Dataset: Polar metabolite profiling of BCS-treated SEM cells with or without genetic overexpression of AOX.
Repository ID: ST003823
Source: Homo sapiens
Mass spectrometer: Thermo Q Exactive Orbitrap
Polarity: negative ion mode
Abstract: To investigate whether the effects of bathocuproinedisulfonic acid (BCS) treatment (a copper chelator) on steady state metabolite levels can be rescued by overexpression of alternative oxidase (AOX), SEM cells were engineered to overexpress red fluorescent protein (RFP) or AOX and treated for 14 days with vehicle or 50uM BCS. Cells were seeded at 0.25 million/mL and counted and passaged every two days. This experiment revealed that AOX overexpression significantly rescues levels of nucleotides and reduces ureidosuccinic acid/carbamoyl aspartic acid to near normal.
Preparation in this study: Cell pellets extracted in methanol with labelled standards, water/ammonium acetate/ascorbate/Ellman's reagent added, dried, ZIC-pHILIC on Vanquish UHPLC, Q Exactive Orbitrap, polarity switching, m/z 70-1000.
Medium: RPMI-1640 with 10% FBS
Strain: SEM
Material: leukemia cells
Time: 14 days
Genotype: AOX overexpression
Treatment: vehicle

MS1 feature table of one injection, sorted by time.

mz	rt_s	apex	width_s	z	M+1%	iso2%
303.002	497	8.4e4	4	-	-	-
273.073	497	7.1e4	10	-	-	-
281.051	498	6.6e5	7	-	-	-
305.032	498	8.6e4	7	-	-	-
309.046	499	1.1e6	9	1	13	-
249.025	499	1.1e6	16	1	11	-
228.009	499	7.4e5	22	-	-	-
334.058	499	5.4e5	9	-	-	-
289.037	499	5.1e5	5	-	-	-
323.043	499	4.4e5	6	1	6	-
352.056	499	3.7e5	9	-	-	-
317.032	499	2.2e5	9	-	-	-
382.063	499	2.2e5	21	-	-	-
317.994	499	1.7e5	9	-	-	-
183.007	499	1.6e5	13	-	-	-
322.046	499	1.6e5	3	-	-	-
318.064	499	1.5e5	7	-	-	-
311.062	499	1.2e5	4	-	-	-
319.995	499	1.2e5	9	-	-	-
207.014	499	1.1e5	12	-	-	-
288.041	499	1.1e5	6	-	-	-
513.024	499	1.1e5	10	-	-	-
305.051	499	8.8e4	6	-	-	-
437.071	499	8.1e4	9	-	-	-
247.004	499	7.9e4	6	-	-	-
458.068	499	6.8e4	6	-	-	-
356.998	499	6.5e4	9	-	-	-
660.979	499	6.5e4	7	-	-	-
323.080	499	6.2e4	4	-	-	-
245.007	500	1.6e5	7	-	-	-
145.008	500	1.2e6	6	-	-	-
88.040	500	1.1e6	13	-	-	-
196.986	500	7.1e5	9	-	-	-
145.059	500	7.0e5	6	-	-	-
145.022	500	5.8e5	12	-	-	-
244.023	500	5.5e5	13	-	-	-
146.021	500	3.2e5	4	-	-	-
118.051	500	3.2e5	18	-	-	-
145.002	500	2.8e5	10	-	-	-
198.983	500	2.7e5	10	-	-	-
94.925	500	2.4e5	12	-	-	-
246.020	500	2.2e5	9	-	-	-
152.996	500	1.6e5	21	-	-	-
148.022	500	1.3e5	9	-	-	-
230.067	500	1.1e5	4	-	-	-
364.991	501	7.1e5	3	-	-	-
257.981	501	4.5e5	3	-	-	-
380.065	501	4.4e5	3	-	-	-
362.993	501	2.7e5	3	-	-	-
586.992	501	2.5e5	6	-	-	-
259.985	501	1.2e5	6	-	-	-
361.057	501	1.0e5	8	-	-	-
276.987	501	8.8e4	6	-	-	-
509.016	501	6.2e4	10	-	-	-
144.006	502	1.2e6	13	-	-	-
92.928	502	3.0e5	13	-	-	-
179.056	502	2.9e5	12	-	-	-
227.015	502	2.0e5	18	-	-	-
310.998	502	1.4e5	7	-	-	-
316.036	502	8.1e4	13	-	-	-
105.019	503	1.3e6	32	-	-	-
182.988	503	9.4e5	9	-	-	-
112.988	503	8.2e5	6	-	-	-
371.047	503	4.2e5	10	-	-	-
154.014	503	3.0e5	47	-	-	-
246.057	503	2.6e5	10	-	-	-
214.012	503	2.5e5	7	-	-	-
389.052	503	2.4e5	8	-	-	-
114.019	503	1.9e5	35	-	-	-
248.054	503	1.2e5	10	-	-	-
275.040	503	9.1e4	9	-	-	-
267.008	503	7.4e4	7	-	-	-
425.003	503	6.4e4	11	-	-	-
234.158	503	6.3e4	4	-	-	-
245.078	503	5.9e4	4	-	-	-
390.048	505	8.3e5	9	-	-	-
345.027	505	6.8e5	8	1	11	-
160.025	505	6.3e5	14	-	-	-
319.031	505	4.5e5	10	-	-	-
158.993	505	2.8e5	15	-	-	-
361.022	505	1.9e5	9	-	-	-
247.994	505	1.9e5	9	-	-	-
344.030	505	1.7e5	9	-	-	-
222.991	505	1.5e5	9	-	-	-
305.015	505	1.4e5	10	-	-	-
219.051	505	1.1e5	9	-	-	-
375.998	505	1.0e5	11	-	-	-
405.028	505	1.0e5	30	-	-	-
86.001	505	8.8e4	7	-	-	-
423.005	505	8.5e4	8	-	-	-
313.004	505	8.3e4	8	-	-	-
229.012	505	8.2e4	6	-	-	-
249.991	505	7.9e4	4	-	-	-
244.985	505	7.7e4	9	-	-	-
382.034	505	7.7e4	8	-	-	-
396.046	505	7.4e4	9	-	-	-
318.047	505	7.0e4	4	-	-	-
360.038	505	7.0e4	6	-	-	-
441.015	505	6.9e4	6	-	-	-
421.043	505	6.8e4	11	-	-	-
358.015	505	6.8e4	10	-	-	-
385.051	505	6.8e4	11	-	-	-
349.021	505	6.1e4	4	-	-	-
558.029	505	5.9e4	4	-	-	-
364.991	506	8.8e5	3	-	-	-
380.066	506	4.9e5	3	-	-	-
351.038	506	2.4e5	13	-	-	-
350.041	506	8.0e4	5	-	-	-
366.988	506	7.8e4	6	-	-	-
390.036	506	1.4e6	9	-	-	-
378.036	506	2.9e5	9	-	-	-
406.044	506	2.9e5	18	-	-	-
403.061	506	1.5e5	17	-	-	-
100.040	506	1.5e5	17	-	-	-
348.057	506	1.2e5	25	-	-	-
199.805	506	1.2e5	6	-	-	-
366.068	506	1.2e5	14	-	-	-
405.048	506	1.1e5	9	-	-	-
116.035	506	1.1e5	30	-	-	-
346.059	506	1.0e5	5	-	-	-
407.027	506	1.0e5	9	-	-	-
112.999	506	9.0e4	30	-	-	-
171.030	506	8.7e4	17	-	-	-
423.059	506	8.6e4	22	-	-	-
367.033	506	8.6e4	5	-	-	-
294.993	506	8.4e4	27	-	-	-
333.027	506	8.2e4	5	-	-	-
358.039	506	8.1e4	6	-	-	-
437.030	506	7.3e4	9	-	-	-
103.040	506	7.0e4	30	-	-	-
360.025	506	6.6e4	5	-	-	-
374.054	507	2.4e5	10	1	12	-
408.046	508	3.9e5	11	-	-	-
397.043	508	2.6e5	9	-	-	-
422.003	508	1.6e5	32	-	-	-
145.063	508	1.5e5	6	-	-	-
215.032	508	1.5e5	18	-	-	-
200.020	508	1.1e5	29	-	-	-
380.051	508	1.0e5	7	-	-	-
404.044	508	8.8e4	9	-	-	-
183.013	508	6.8e4	6	-	-	-
373.022	508	6.1e4	8	-	-	-
396.059	508	5.9e4	11	-	-	-
578.949	509	2.7e5	12	1	27	13
134.046	509	1.3e5	14	-	-	-
349.998	509	1.0e5	11	-	-	-
193.008	509	8.0e4	29	-	-	-
392.064	509	7.9e4	9	-	-	-
398.058	509	7.8e4	30	-	-	-
288.970	509	7.2e4	9	-	-	-
179.020	509	6.6e4	18	-	-	-
139.984	511	1.3e6	11	-	-	-
143.108	511	6.8e5	9	-	-	-
427.053	511	2.3e5	17	1	21	-
664.119	511	1.9e5	9	1	40	-
173.082	511	1.1e5	29	-	-	-
424.054	511	1.1e5	14	-	-	-
155.071	511	7.6e4	9	-	-	-
257.981	512	1.3e6	3	1	14	20
380.066	512	8.4e5	3	-	-	-
334.046	512	8.3e5	3	-	-	-
307.048	512	4.5e5	3	-	-	-
362.994	512	4.3e5	3	-	-	-
304.067	512	3.6e5	14	1	15	-
275.013	512	3.2e5	3	-	-	-
426.070	512	2.6e5	9	-	-	-
378.050	512	2.5e5	3	-	-	-
379.069	512	2.5e5	3	-	-	-
425.087	512	2.0e5	5	-	-	-
260.992	512	1.5e5	6	-	-	-
426.937	512	1.2e5	5	-	-	-
302.052	512	1.2e5	4	-	-	-
306.052	512	1.1e5	6	-	-	-
423.070	512	9.1e4	5	-	-	-
276.987	512	8.3e4	6	-	-	-
350.976	512	7.6e4	5	-	-	-
398.962	512	7.5e4	6	-	-	-
345.058	512	7.2e4	6	-	-	-
350.054	512	7.0e4	3	-	-	-
291.084	512	6.4e4	6	-	-	-
274.057	512	6.4e4	3	-	-	-
375.038	512	6.1e4	6	-	-	-
546.957	512	1.1e5	12	1	24	21
244.046	512	8.7e4	15	-	-	-
290.088	512	7.8e4	8	-	-	-
199.134	512	6.8e4	26	-	-	-
419.988	512	6.3e4	29	-	-	-
562.954	513	2.3e5	14	-	-	-
323.062	514	1.3e5	19	1	22	-
280.972	514	1.3e5	6	-	-	-
506.980	514	1.3e5	11	1	22	-
141.980	514	1.2e5	15	-	-	-
231.051	514	8.3e4	9	-	-	-
184.991	514	7.0e4	8	-	-	-
305.051	514	6.4e4	12	-	-	-
112.988	515	9.2e5	14	-	-	-
257.981	515	5.5e5	3	-	-	-
171.139	515	4.4e5	32	1	11	-
364.991	515	3.8e5	3	-	-	-
137.024	515	1.2e5	32	-	-	-
127.076	515	1.0e5	29	-	-	-
197.994	515	1.0e5	17	-	-	-
259.984	515	9.9e4	3	-	-	-
295.885	515	8.6e4	10	-	-	-
399.042	515	7.9e4	27	-	-	-
229.986	515	7.5e4	5	-	-	-
200.986	515	7.2e4	26	-	-	-
191.028	515	6.7e4	12	-	-	-
163.061	515	6.1e4	11	-	-	-
372.971	516	6.3e4	16	-	-	-
143.035	517	1.3e5	23	-	-	-
197.996	517	1.3e5	24	-	-	-
201.981	517	1.2e5	29	-	-	-
185.118	517	1.1e5	30	-	-	-
343.028	517	8.7e4	24	-	-	-
561.970	517	8.6e4	12	-	-	-
246.023	517	7.4e4	24	-	-	-
144.111	517	7.2e4	26	-	-	-
390.981	517	6.9e4	18	-	-	-
113.061	517	6.1e4	24	-	-	-
423.039	518	1.1e5	30	-	-	-
166.054	518	2.5e5	29	-	-	-
145.050	518	1.8e5	36	-	-	-
185.155	518	1.3e5	30	-	-	-
201.052	518	1.2e5	12	-	-	-
197.977	518	1.2e5	17	-	-	-
187.098	518	1.1e5	33	-	-	-
135.971	518	8.7e4	23	-	-	-
152.980	518	6.5e4	21	-	-	-
402.061	519	1.2e5	24	-	-	-
151.004	520	3.6e5	12	-	-	-
165.019	520	3.6e5	33	-	-	-
564.953	520	2.4e5	17	-	-	-
157.087	520	2.0e5	27	-	-	-
321.046	520	1.9e5	22	-	-	-
125.024	520	1.3e5	23	-	-	-
226.018	520	1.2e5	50	-	-	-
215.056	520	1.1e5	12	-	-	-
110.991	520	1.1e5	29	-	-	-
155.035	520	9.2e4	15	-	-	-
221.030	520	8.9e4	15	-	-	-
191.029	520	8.1e4	8	-	-	-
281.028	520	7.8e4	14	-	-	-
74.025	520	7.5e4	20	-	-	-
348.029	520	7.3e4	23	-	-	-
249.170	520	7.0e4	24	-	-	-
123.902	520	6.3e4	11	-	-	-
441.049	520	6.0e4	23	-	-	-
118.051	521	8.2e5	11	-	-	-
123.061	521	4.7e5	11	-	-	-
308.099	521	2.3e5	14	1	16	-
166.999	521	1.8e5	14	-	-	-
320.965	521	1.6e5	15	1	11	-
123.009	521	1.4e5	41	-	-	-
565.946	521	1.4e5	14	1	26	-
74.991	521	1.2e5	30	-	-	-
233.067	521	1.1e5	9	-	-	-
361.039	521	8.5e4	18	-	-	-
187.061	521	7.7e4	15	-	-	-
100.987	521	6.5e4	12	-	-	-
159.103	521	6.3e4	8	-	-	-
352.057	521	6.0e4	12	-	-	-
281.470	523	1.8e5	13	-	-	-
387.078	523	1.2e5	6	-	-	-
150.002	523	1.2e5	35	-	-	-
198.986	523	1.1e5	27	-	-	-
211.001	523	1.0e5	11	-	-	-
317.049	523	9.3e4	10	1	14	-
379.049	523	8.6e4	13	-	-	-
92.022	523	7.7e4	21	-	-	-
274.971	523	7.7e4	6	-	-	-
93.019	523	6.9e4	11	-	-	-
174.017	523	6.8e4	8	-	-	-
129.014	523	6.8e4	7	-	-	-
129.030	523	6.1e4	20	-	-	-
563.949	524	9.6e5	16	-	-	-
369.085	524	7.2e5	7	1	13	2
357.068	524	6.8e5	12	1	15	5
337.058	524	2.9e5	11	-	-	-
395.064	524	2.5e5	12	-	-	-
309.063	524	2.0e5	11	-	-	-
371.019	524	1.8e5	15	-	-	-
375.078	524	8.0e4	12	-	-	-
353.053	524	2.5e5	14	-	-	-
368.088	524	2.2e5	6	-	-	-
110.025	524	1.8e5	30	-	-	-
413.076	524	1.5e5	12	-	-	-
118.041	524	8.9e4	27	-	-	-
84.009	524	8.4e4	21	-	-	-
397.081	524	8.4e4	15	-	-	-
250.145	524	7.9e4	22	-	-	-
131.071	524	7.7e4	30	-	-	-
394.067	524	7.1e4	10	-	-	-
311.062	524	7.0e4	12	-	-	-
371.066	524	6.9e4	33	-	-	-
177.040	524	6.7e4	15	-	-	-
269.248	524	6.3e4	33	-	-	-
338.078	525	1.4e6	9	-	-	-
382.080	525	5.3e5	10	1	18	-
281.015	525	5.9e4	13	-	-	-
142.999	526	1.3e6	6	-	-	-
163.073	526	8.9e5	13	-	-	-
364.056	526	7.8e5	12	-	-	-
212.002	526	7.3e5	13	1	7	-
448.019	526	5.1e5	9	-	-	-
154.062	526	4.8e5	15	-	-	-
382.067	526	4.2e5	13	-	-	-
380.065	526	3.1e5	12	-	-	-
364.069	526	2.3e5	15	-	-	-
137.007	526	1.9e5	10	-	-	-
512.991	526	1.6e5	7	1	26	-
381.084	526	1.4e5	12	-	-	-
269.014	526	1.3e5	12	-	-	-
402.014	526	1.1e5	8	-	-	-
201.113	526	9.6e4	29	-	-	-
336.062	526	8.4e4	8	-	-	-
161.046	526	8.0e4	29	-	-	-
353.070	526	7.6e4	6	-	-	-
422.040	526	7.2e4	7	-	-	-
399.023	526	6.7e4	9	-	-	-
173.045	526	6.3e4	24	-	-	-
446.003	527	9.7e4	8	-	-	-
431.011	527	8.3e4	9	-	-	-
486.975	527	6.8e4	9	-	-	-
138.015	527	4.6e5	10	-	-	-
220.179	527	4.1e5	32	-	-	-
203.020	527	2.5e5	12	-	-	-
121.012	527	2.3e5	9	-	-	-
122.991	527	1.6e5	35	-	-	-
409.062	527	1.4e5	34	-	-	-
137.036	527	1.3e5	30	-	-	-
135.032	527	1.1e5	9	-	-	-
151.994	527	1.1e5	29	-	-	-
277.974	527	1.1e5	7	-	-	-
165.002	527	1.1e5	12	-	-	-
254.015	527	8.9e4	23	-	-	-
213.186	527	8.9e4	27	-	-	-
191.010	527	7.6e4	14	-	-	-
86.025	527	6.8e4	13	-	-	-
322.980	527	6.2e4	16	-	-	-
124.988	527	5.9e4	6	-	-	-
401.057	529	7.7e5	33	-	-	-
80.965	529	5.9e5	35	-	-	-
430.009	529	5.7e5	9	-	-	-
419.068	529	2.3e5	27	1	20	-
122.025	529	2.1e5	32	-	-	-
136.040	529	1.9e5	32	-	-	-
449.022	529	1.4e5	7	-	-	-
199.991	529	1.4e5	30	-	-	-
158.127	529	1.3e5	27	-	-	-
157.051	529	1.2e5	30	-	-	-
205.160	529	1.1e5	27	-	-	-
363.073	529	9.6e4	10	-	-	-
405.047	529	9.5e4	5	-	-	-
142.014	529	8.0e4	10	-	-	-
100.004	529	6.4e4	7	-	-	-
100.987	529	5.9e4	7	-	-	-
408.059	530	9.6e5	18	-	-	-
335.079	530	8.7e4	13	-	-	-
413.057	530	6.5e4	13	-	-	-
347.026	530	5.0e5	27	-	-	-
71.014	530	4.4e5	9	-	-	-
76.970	530	3.2e5	30	-	-	-
129.056	530	2.4e5	33	-	-	-
95.980	530	2.1e5	30	-	-	-
435.078	530	2.1e5	10	1	25	-
265.056	530	1.8e5	15	-	-	-
185.082	530	1.4e5	30	-	-	-
159.066	530	1.1e5	30	-	-	-
197.977	530	1.1e5	13	-	-	-
187.061	530	1.1e5	9	-	-	-
169.087	530	1.0e5	29	-	-	-
261.149	530	7.9e4	32	-	-	-
118.998	530	6.9e4	10	-	-	-
172.958	530	6.5e4	24	-	-	-
523.098	530	6.1e4	9	-	-	-
179.056	530	6.1e4	9	-	-	-
163.061	530	6.1e4	13	-	-	-
407.027	531	6.4e4	9	-	-	-
88.040	532	8.6e5	9	-	-	-
439.148	532	8.4e5	8	1	24	5
381.031	532	3.4e5	36	-	-	-
256.095	532	3.0e5	9	1	5	-
384.050	532	2.7e5	9	-	-	-
448.122	532	1.7e5	7	1	10	-
96.977	532	1.2e5	30	-	-	-
112.012	532	1.2e5	68	-	-	-
292.072	532	9.6e4	10	-	-	-
235.170	532	8.9e4	30	-	-	-
152.035	532	7.9e4	24	-	-	-
319.099	532	7.9e4	7	-	-	-
424.089	532	6.5e4	10	-	-	-
430.112	532	6.4e4	6	-	-	-
157.123	533	1.1e6	33	-	-	-
171.006	533	1.1e6	9	-	-	-
121.029	533	7.5e5	33	-	-	-
148.033	533	3.8e5	50	-	-	-
245.030	533	3.5e5	12	1	16	-
92.047	533	2.4e5	9	-	-	-
242.080	533	1.4e5	7	-	-	-
